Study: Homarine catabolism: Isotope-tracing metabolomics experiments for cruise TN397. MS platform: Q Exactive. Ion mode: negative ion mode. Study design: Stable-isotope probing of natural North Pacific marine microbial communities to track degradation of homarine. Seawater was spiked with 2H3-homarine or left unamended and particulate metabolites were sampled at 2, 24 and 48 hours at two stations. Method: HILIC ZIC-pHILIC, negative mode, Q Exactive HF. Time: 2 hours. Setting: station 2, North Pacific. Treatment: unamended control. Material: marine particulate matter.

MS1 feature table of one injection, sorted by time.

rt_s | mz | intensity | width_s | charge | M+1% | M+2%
297 | 184.0622 | 2.4e5 | 7 | - | - | -
297 | 112.0505 | 2.4e5 | 6 | - | - | -
297 | 117.0196 | 2.3e5 | 7 | - | - | -
297 | 127.0503 | 2.2e5 | 5 | - | - | -
297 | 126.0663 | 2.2e5 | 4 | - | - | -
297 | 187.0619 | 2.2e5 | 18 | - | - | -
297 | 165.0775 | 2.2e5 | 14 | - | - | -
297 | 225.0891 | 2.2e5 | 17 | - | - | -
297 | 200.0936 | 2.2e5 | 17 | - | - | -
297 | 201.0778 | 2.2e5 | 5 | - | - | -
297 | 94.0034 | 2.2e5 | 6 | - | - | -
297 | 216.0888 | 2.0e5 | 9 | - | - | -
297 | 94.0287 | 2.0e5 | 20 | - | - | -
297 | 148.0620 | 2.0e5 | 14 | - | - | -
297 | 137.0346 | 2.0e5 | 12 | - | - | -
297 | 173.0462 | 1.9e5 | 7 | - | - | -
297 | 192.0885 | 1.9e5 | 6 | - | - | -
297 | 79.0290 | 1.9e5 | 10 | - | - | -
297 | 137.0459 | 1.9e5 | 17 | - | - | -
297 | 138.0300 | 1.9e5 | 8 | - | - | -
297 | 146.0351 | 1.8e5 | 12 | - | - | -
297 | 164.0821 | 1.8e5 | 18 | - | - | -
297 | 164.0458 | 1.8e5 | 8 | - | - | -
297 | 201.0890 | 1.7e5 | 7 | - | - | -
297 | 154.0614 | 1.7e5 | 6 | - | - | -
297 | 110.0236 | 1.7e5 | 4 | - | - | -
297 | 123.0189 | 1.6e5 | 7 | - | - | -
297 | 80.0242 | 1.6e5 | 9 | - | - | -
297 | 119.0478 | 1.5e5 | 5 | - | - | -
297 | 204.0886 | 1.5e5 | 15 | - | - | -
297 | 95.0603 | 1.5e5 | 13 | - | - | -
297 | 203.0933 | 1.5e5 | 21 | - | - | -
297 | 85.0395 | 1.4e5 | 13 | - | - | -
297 | 188.0935 | 1.4e5 | 17 | - | - | -
297 | 230.1045 | 1.4e5 | 5 | - | - | -
297 | 185.0826 | 1.4e5 | 29 | - | - | -
297 | 193.0727 | 1.4e5 | 8 | - | - | -
297 | 191.0933 | 1.4e5 | 10 | - | - | -
297 | 125.0711 | 1.4e5 | 6 | - | - | -
297 | 93.0195 | 1.4e5 | 6 | - | - | -
297 | 228.0887 | 1.4e5 | 11 | - | - | -
297 | 141.0660 | 1.3e5 | 6 | - | - | -
297 | 215.1047 | 1.3e5 | 6 | - | - | -
297 | 155.0355 | 1.3e5 | 17 | - | - | -
297 | 156.0559 | 1.3e5 | 17 | - | - | -
297 | 149.0824 | 1.3e5 | 10 | - | - | -
297 | 126.0299 | 1.3e5 | 4 | - | - | -
297 | 199.0734 | 1.3e5 | 12 | - | - | -
297 | 151.0505 | 1.2e5 | 9 | - | - | -
297 | 191.0569 | 1.2e5 | 7 | - | - | -
297 | 176.0823 | 1.2e5 | 13 | - | - | -
297 | 99.0553 | 1.2e5 | 6 | - | - | -
297 | 100.0029 | 1.1e5 | 9 | - | - | -
297 | 119.0353 | 1.1e5 | 20 | - | - | -
297 | 112.0142 | 1.1e5 | 9 | - | - | -
297 | 152.0821 | 1.1e5 | 5 | - | - | -
297 | 108.0322 | 1.0e5 | 7 | - | - | -
297 | 205.0725 | 9.6e4 | 9 | - | - | -
297 | 101.0345 | 9.4e4 | 11 | - | - | -
297 | 189.0889 | 9.0e4 | 15 | - | - | -
297 | 164.0569 | 8.8e4 | 10 | - | - | -
297 | 176.0458 | 8.7e4 | 7 | - | - | -
297 | 180.0772 | 8.5e4 | 11 | - | - | -
297 | 159.0305 | 8.3e4 | 10 | - | - | -
297 | 211.0734 | 8.2e4 | 25 | - | - | -
297 | 243.0998 | 8.2e4 | 29 | - | - | -
297 | 217.0840 | 8.0e4 | 9 | - | - | -
297 | 128.0343 | 7.3e4 | 23 | - | - | -
297 | 103.0290 | 7.0e4 | 20 | - | - | -
297 | 223.0735 | 6.9e4 | 12 | - | - | -
297 | 172.0510 | 5.8e4 | 10 | - | - | -
297 | 165.0740 | 5.8e4 | 17 | - | - | -
297 | 200.0573 | 5.3e4 | 9 | - | - | -
297 | 241.0844 | 5.3e4 | 17 | - | - | -
297 | 85.0032 | 5.1e4 | 15 | - | - | -
297 | 215.0936 | 4.8e4 | 12 | - | - | -
298 | 96.9589 | 1.4e5 | 5 | - | - | -
299 | 213.0891 | 1.3e5 | 58 | - | - | -
299 | 172.0702 | 6.2e4 | 38 | - | - | -
299 | 61.0094 | 6.2e4 | 7 | - | - | -
300 | 160.0508 | 1.9e5 | 28 | - | - | -
300 | 227.1048 | 9.8e4 | 11 | - | - | -
300 | 96.0443 | 9.2e4 | 20 | - | - | -
300 | 178.0728 | 7.4e4 | 6 | - | - | -
301 | 96.9763 | 3.0e5 | 102 | - | - | -
301 | 188.0572 | 1.2e5 | 42 | - | - | -
301 | 147.0304 | 8.8e4 | 51 | - | - | -
301 | 171.1383 | 7.7e4 | 122 | - | - | -
301 | 229.0842 | 6.9e4 | 18 | - | - | -
302 | 61.0363 | 1.0e5 | 28 | - | - | -
303 | 107.0491 | 5.0e4 | 14 | - | - | -
304 | 63.9914 | 7.3e4 | 15 | - | - | -
304 | 115.0026 | 3.8e4 | 11 | - | - | -
305 | 83.0356 | 5.0e4 | 12 | - | - | -
305 | 125.0539 | 4.2e4 | 7 | - | - | -
306 | 61.0270 | 1.1e5 | 22 | - | - | -
306 | 214.0801 | 9.5e4 | 36 | - | - | -
306 | 136.9474 | 4.6e4 | 22 | - | - | -
306 | 261.1095 | 4.5e4 | 5 | - | - | -
306 | 124.0586 | 3.8e4 | 5 | - | - | -
307 | 266.0895 | 9.9e4 | 21 | - | - | -
308 | 61.0018 | 1.1e5 | 10 | - | - | -
308 | 61.0045 | 6.8e4 | 12 | - | - | -
310 | 135.0496 | 1.0e5 | 22 | - | - | -
310 | 215.0093 | 4.8e4 | 7 | - | - | -
310 | 172.1212 | 4.7e4 | 14 | - | - | -
311 | 237.0892 | 5.1e4 | 8 | - | - | -
311 | 110.0712 | 5.1e4 | 11 | - | - | -
311 | 222.9697 | 4.1e4 | 12 | - | - | -
313 | 164.0651 | 5.0e4 | 6 | - | - | -
313 | 135.0434 | 4.3e4 | 15 | - | - | -
314 | 90.0266 | 2.1e5 | 18 | - | - | -
314 | 114.9352 | 9.8e4 | 27 | - | - | -
315 | 119.0478 | 6.0e4 | 17 | - | - | -
315 | 249.1781 | 5.7e4 | 6 | - | - | -
315 | 255.0999 | 4.8e4 | 16 | - | - | -
316 | 117.0193 | 9.7e4 | 10 | - | - | -
316 | 197.0422 | 7.8e4 | 14 | - | - | -
316 | 248.7664 | 6.8e4 | 6 | - | - | -
316 | 261.1096 | 5.6e4 | 10 | - | - | -
316 | 199.1700 | 5.3e4 | 18 | - | - | -
316 | 114.0550 | 4.6e4 | 7 | - | - | -
316 | 239.1129 | 4.4e4 | 18 | - | - | -
317 | 143.0353 | 7.7e4 | 16 | - | - | -
317 | 78.9177 | 5.0e4 | 4 | - | - | -
317 | 200.0573 | 4.4e4 | 16 | - | - | -
317 | 159.0304 | 4.1e4 | 8 | - | - | -
318 | 218.1045 | 5.3e4 | 23 | - | - | -
318 | 132.0386 | 5.1e4 | 7 | - | - | -
318 | 473.2826 | 4.2e4 | 14 | - | - | -
320 | 61.0271 | 1.2e5 | 8 | - | - | -
320 | 169.0513 | 9.6e4 | 37 | - | - | -
320 | 230.1047 | 7.6e4 | 19 | - | - | -
320 | 176.0571 | 7.5e4 | 18 | - | - | -
320 | 224.0941 | 5.7e4 | 8 | - | - | -
320 | 122.0542 | 4.9e4 | 8 | - | - | -
320 | 226.9184 | 4.2e4 | 12 | - | - | -
320 | 115.0026 | 4.0e4 | 6 | - | - | -
321 | 79.9562 | 1.7e5 | 14 | - | - | -
321 | 237.0891 | 6.9e4 | 4 | - | - | -
321 | 61.0430 | 6.1e4 | 52 | - | - | -
322 | 61.0270 | 1.1e5 | 5 | - | - | -
322 | 191.0569 | 6.2e4 | 11 | - | - | -
322 | 74.9895 | 5.9e4 | 14 | - | - | -
323 | 61.1153 | 3.2e5 | 21 | - | - | -
323 | 123.9555 | 4.1e4 | 11 | - | - | -
324 | 178.0615 | 5.7e4 | 33 | - | - | -
325 | 122.0713 | 1.1e5 | 16 | - | - | -
325 | 178.0727 | 8.1e4 | 23 | - | - | -
325 | 179.0568 | 8.0e4 | 14 | - | - | -
325 | 154.0613 | 7.7e4 | 24 | - | - | -
325 | 126.0299 | 6.3e4 | 26 | - | - | -
325 | 124.0587 | 4.4e4 | 22 | - | - | -
325 | 207.0878 | 4.2e4 | 5 | - | - | -
326 | 164.0571 | 6.0e4 | 17 | - | - | -
326 | 107.0603 | 4.1e4 | 20 | - | - | -
326 | 162.0777 | 2.5e5 | 24 | - | - | -
326 | 112.0586 | 5.4e4 | 7 | - | - | -
326 | 116.0343 | 5.3e4 | 9 | - | - | -
327 | 107.0240 | 3.9e5 | 38 | - | - | -
327 | 173.0825 | 3.4e5 | 49 | - | - | -
327 | 198.0781 | 1.9e5 | 26 | - | - | -
327 | 104.0243 | 1.9e5 | 18 | - | - | -
327 | 123.0666 | 1.8e5 | 6 | - | - | -
327 | 117.0195 | 9.7e4 | 9 | - | - | -
327 | 68.0242 | 8.8e4 | 5 | - | - | -
327 | 207.0659 | 8.7e4 | 24 | - | - | -
327 | 166.0616 | 8.3e4 | 9 | - | - | -
327 | 150.0299 | 7.9e4 | 19 | - | - | -
327 | 110.0713 | 7.8e4 | 6 | - | - | -
327 | 137.0711 | 7.3e4 | 19 | - | - | -
327 | 83.0433 | 7.2e4 | 54 | - | - | -
327 | 132.0387 | 7.2e4 | 11 | - | - | -
327 | 134.0544 | 6.7e4 | 13 | - | - | -
327 | 151.0505 | 6.4e4 | 20 | - | - | -
327 | 227.1047 | 5.7e4 | 5 | - | - | -
327 | 119.0434 | 5.6e4 | 21 | - | - | -
327 | 229.0841 | 5.2e4 | 5 | - | - | -
327 | 165.0406 | 5.2e4 | 7 | - | - | -
327 | 108.0444 | 4.7e4 | 15 | - | - | -
327 | 152.0822 | 4.7e4 | 8 | - | - | -
328 | 76.9868 | 3.9e5 | 8 | - | - | -
328 | 65.9974 | 3.4e5 | 24 | - | - | -
328 | 200.0572 | 5.1e4 | 10 | - | - | -
329 | 159.0304 | 4.9e4 | 15 | - | - | -
330 | 115.0291 | 8.8e4 | 43 | - | - | -
330 | 249.1786 | 5.6e4 | 13 | - | - | -
330 | 173.0575 | 4.1e4 | 7 | - | - | -
331 | 78.9177 | 6.1e4 | 14 | - | - | -
331 | 61.0058 | 5.5e4 | 4 | - | - | -
332 | 114.9351 | 8.2e4 | 10 | - | - | -
333 | 210.0783 | 1.2e5 | 15 | - | - | -
333 | 189.0889 | 7.2e4 | 26 | - | - | -
333 | 197.0829 | 4.0e4 | 11 | - | - | -
335 | 119.0604 | 2.1e5 | 66 | - | - | -
335 | 107.0369 | 1.7e5 | 37 | - | - | -
335 | 174.0667 | 1.2e5 | 8 | - | - | -
335 | 61.0267 | 1.1e5 | 16 | - | - | -
335 | 117.0447 | 1.1e5 | 36 | - | - | -
335 | 117.0188 | 9.7e4 | 21 | - | - | -
